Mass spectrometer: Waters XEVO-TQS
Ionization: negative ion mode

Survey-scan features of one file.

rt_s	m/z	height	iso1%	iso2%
61	745.898	1.3e8	-	-
61	717.222	1.3e8	-	-
61	717.286	1.3e8	-	-
61	745.962	1.3e8	-	-
61	746.154	1.3e8	-	-
61	717.094	1.3e8	-	-
61	746.282	1.3e8	-	-
61	717.158	1.3e8	-	-
61	717.350	1.3e8	-	-
61	746.346	1.3e8	-	-
61	717.414	1.3e8	-	-
61	717.030	1.3e8	-	-
61	716.774	1.2e8	-	-
61	716.902	1.2e8	-	-
61	716.838	1.2e8	-	-
61	717.606	1.2e8	-	-
61	717.478	1.2e8	-	-
61	717.542	1.2e8	-	-
61	716.710	9.3e7	-	-
61	718.503	8.0e7	-	-
61	717.798	6.5e7	-	-
61	716.646	6.1e7	-	-
61	717.990	5.2e7	-	-
61	718.375	4.6e7	-	-
63	687.779	1.3e8	-	-
63	687.715	1.3e8	-	-
63	689.571	1.3e8	-	-
63	689.443	1.3e8	-	-
63	689.379	1.3e8	-	-
63	689.315	1.3e8	-	-
63	689.187	1.3e8	-	-
63	689.123	1.3e8	-	-
63	689.059	1.3e8	-	-
63	688.995	1.3e8	-	-
63	688.931	1.3e8	-	-
63	688.867	1.3e8	-	-
63	688.803	1.3e8	-	-
63	688.739	1.3e8	-	-
63	688.675	1.3e8	-	-
63	688.611	1.3e8	-	-
